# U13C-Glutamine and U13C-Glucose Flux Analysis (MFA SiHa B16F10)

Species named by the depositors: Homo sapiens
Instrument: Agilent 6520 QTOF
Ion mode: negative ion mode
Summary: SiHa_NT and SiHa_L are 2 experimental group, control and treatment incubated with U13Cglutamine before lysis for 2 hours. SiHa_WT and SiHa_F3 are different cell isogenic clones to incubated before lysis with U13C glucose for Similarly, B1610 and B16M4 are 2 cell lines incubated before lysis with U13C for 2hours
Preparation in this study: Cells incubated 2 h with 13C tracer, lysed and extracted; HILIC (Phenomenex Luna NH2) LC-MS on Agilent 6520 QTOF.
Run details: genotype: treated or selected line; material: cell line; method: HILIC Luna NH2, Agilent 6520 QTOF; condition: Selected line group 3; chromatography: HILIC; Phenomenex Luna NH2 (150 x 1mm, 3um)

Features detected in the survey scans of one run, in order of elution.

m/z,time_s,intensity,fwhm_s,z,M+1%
553.034,699,1.2e3,40,-,-
770.867,699,1.2e3,9,-,-
209.004,699,1.2e3,16,-,-
591.007,700,2.4e3,8,-,-
339.048,700,1.3e3,113,-,-
730.902,700,1.2e3,33,-,-
183.007,700,1.2e3,14,-,-
746.876,700,1.2e3,26,-,-
235.109,700,1.1e3,33,-,-
225.097,701,3.0e3,24,-,-
806.983,701,2.0e3,20,-,-
220.063,702,1.5e3,12,-,-
600.234,702,1.2e3,33,-,-
407.157,702,1.2e3,23,-,-
389.305,702,1.2e3,17,-,-
628.891,703,2.2e3,55,-,-
330.996,703,1.8e3,112,-,-
734.890,703,1.5e3,24,-,-
155.048,704,1.8e3,26,-,-
59.085,704,1.7e3,56,-,-
334.141,705,2.3e3,47,-,-
462.927,705,1.6e3,54,-,-
446.963,705,1.4e3,21,-,-
764.840,705,1.3e3,21,-,-
742.837,705,1.2e3,44,-,-
386.941,705,1.2e3,11,-,-
711.891,705,1.2e3,20,-,-
411.991,706,2.8e3,84,-,-
224.021,706,2.4e3,10,-,-
770.862,706,1.3e3,6,1,54
630.942,706,1.3e3,32,-,-
622.877,706,1.2e3,7,-,-
730.883,706,1.2e3,38,-,-
648.900,707,1.2e3,12,-,-
746.857,707,1.1e3,7,-,-
232.925,708,2.0e3,35,-,-
856.964,708,1.3e3,20,-,-
610.950,708,1.2e3,23,-,-
848.814,708,1.1e3,20,-,-
816.873,709,1.6e3,43,-,-
500.916,709,1.5e3,30,-,-
484.993,709,1.3e3,18,-,-
346.019,710,2.5e3,106,-,-
546.915,710,1.4e3,12,-,-
660.843,710,1.1e3,12,-,-
686.936,711,2.3e3,21,-,-
591.003,711,2.0e3,23,-,-
546.904,711,1.2e3,27,-,-
810.829,711,1.2e3,44,-,-
808.835,711,1.2e3,30,-,-
650.889,712,1.6e3,24,-,-
788.839,712,1.3e3,4,-,-
396.969,713,1.9e3,64,-,-
632.939,713,1.7e3,7,-,-
704.868,713,1.4e3,25,-,-
528.959,713,1.4e3,52,-,-
505.998,713,1.4e3,35,-,-
198.965,714,2.0e3,10,-,-
622.872,714,1.2e3,18,-,-
814.871,715,1.3e3,4,-,-
682.845,715,1.2e3,31,-,-
337.109,715,1.2e3,5,-,-
172.024,715,1.2e3,11,-,-
386.941,715,1.1e3,5,-,-
716.917,716,1.2e3,9,-,-
523.936,716,1.2e3,20,-,-
598.945,717,1.7e3,8,-,-
566.900,717,1.1e3,28,-,-
165.041,718,3.1e3,44,-,-
788.827,718,1.3e3,12,-,-
660.853,718,1.2e3,10,-,-
327.045,719,2.7e3,22,-,-
198.967,719,1.9e3,8,-,-
708.889,719,1.4e3,11,-,-
762.956,719,1.3e3,19,-,-
966.998,719,1.3e3,66,-,-
289.067,720,1.6e3,14,-,-
706.848,720,1.5e3,36,-,-
610.947,720,1.2e3,15,-,-
792.895,721,2.2e3,26,-,-
544.921,721,2.2e3,43,-,-
491.049,721,1.2e3,11,-,-
418.911,722,1.9e3,28,-,-
259.112,722,1.7e3,24,-,-
696.984,723,1.9e3,10,-,-
956.939,723,1.6e3,19,-,-
409.048,723,1.6e3,20,-,-
690.981,723,1.2e3,10,-,-
320.981,723,1.1e3,12,-,-
419.111,724,1.9e3,38,-,-
548.952,724,1.6e3,9,-,-
766.821,724,1.4e3,37,-,-
668.991,724,1.3e3,8,-,-
523.943,724,1.3e3,30,-,-
764.832,724,1.3e3,17,-,-
500.905,724,1.2e3,10,-,-
466.954,725,1.5e3,80,-,-
451.162,725,1.3e3,39,-,-
664.874,726,1.4e3,17,-,-
441.947,726,1.3e3,103,-,-
734.870,728,1.7e3,21,-,-
462.928,730,1.8e3,25,-,-
500.912,730,1.3e3,13,-,-
632.939,730,1.3e3,14,-,-
583.115,730,1.2e3,20,-,-
501.116,731,1.4e3,40,-,-
178.981,731,1.1e3,64,-,-
704.854,732,1.5e3,7,-,-
706.842,732,1.5e3,12,-,-
359.098,732,1.3e3,18,-,-
314.959,733,1.3e3,28,-,-
291.006,733,1.2e3,16,-,-
650.882,734,1.5e3,16,-,-
478.970,734,1.4e3,25,-,-
708.888,734,1.3e3,8,-,-
337.110,735,2.2e3,37,-,-
396.965,735,1.8e3,36,-,-
418.960,737,1.3e3,20,-,-
806.987,737,1.2e3,65,-,-
446.960,737,1.2e3,31,-,-
550.940,737,1.2e3,27,-,-
628.882,738,2.0e3,7,-,-
277.094,738,1.3e3,14,-,-
232.928,739,2.8e3,5,-,-
418.911,740,1.7e3,19,-,-
568.882,741,1.2e3,21,-,-
418.958,741,1.2e3,17,-,-
152.029,741,1.2e3,22,-,-
466.952,741,1.2e3,27,-,-
516.950,742,2.4e3,117,-,-
99.007,742,1.8e3,123,-,-
660.841,742,1.2e3,26,-,-
258.986,743,3.2e3,170,-,-
544.913,743,1.9e3,18,-,-
380.927,743,1.3e3,38,-,-
386.940,743,1.3e3,12,-,-
546.897,744,1.3e3,13,-,-
221.055,744,1.1e3,27,-,-
131.083,745,2.9e3,83,-,-
211.076,745,1.4e3,8,-,-
600.831,745,1.2e3,16,-,-
90.019,745,1.1e3,23,-,-
443.121,746,1.3e3,26,-,-
600.845,746,1.2e3,14,-,-
478.961,746,1.1e3,5,-,-
270.941,747,2.0e3,22,-,-
304.937,747,1.1e3,24,-,-
292.893,747,1.1e3,7,-,-
441.126,748,2.6e3,57,-,-
183.005,748,1.5e3,44,-,-
468.938,748,1.2e3,48,-,-
308.097,749,2.7e3,20,-,-
201.071,749,1.9e3,18,-,-
656.992,749,1.2e3,13,-,-
118.051,749,1.1e3,31,-,-
238.960,750,1.2e3,15,-,-
277.094,751,1.3e3,17,-,-
384.952,752,1.4e3,127,-,-
94.982,753,2.7e3,127,-,-
211.079,753,1.5e3,23,-,-
359.097,755,1.2e3,17,-,-
289.063,756,2.2e3,44,-,-
380.929,756,1.9e3,13,-,-
474.940,756,1.3e3,44,-,-
183.008,757,1.3e3,6,-,-
546.893,757,1.2e3,4,-,-
253.022,757,1.2e3,28,-,-
646.809,757,1.1e3,21,-,-
292.896,758,1.3e3,8,-,-
462.924,760,1.6e3,15,-,-
238.958,761,1.7e3,62,-,-
306.026,761,1.5e3,16,-,-
400.865,761,1.4e3,9,-,-
418.907,761,1.3e3,13,-,-
247.984,762,1.2e3,96,-,-
378.156,762,1.2e3,13,-,-
386.934,762,1.2e3,26,-,-
283.265,763,1.5e3,124,-,-
396.949,763,1.2e3,11,-,-
540.843,763,1.1e3,22,-,-
462.916,764,1.4e3,16,-,-
195.081,765,2.5e3,8,-,-
392.937,765,1.8e3,57,-,-
594.792,766,1.4e3,13,-,-
233.925,766,1.3e3,20,-,-
440.930,767,3.1e3,20,-,-
376.904,770,1.8e3,42,-,-
464.893,770,1.5e3,15,-,-
233.048,771,1.2e3,20,-,-
183.006,772,1.5e3,45,-,-
288.060,772,1.5e3,28,-,-
522.924,773,1.3e3,7,-,-
336.907,775,2.2e3,60,-,-
267.072,775,1.9e3,19,-,-
177.984,775,1.9e3,107,-,-
302.950,775,1.9e3,64,-,-
154.061,776,1.3e3,13,-,-
436.863,776,1.3e3,26,-,-
336.960,777,2.0e3,87,-,-
193.053,777,1.6e3,22,-,-
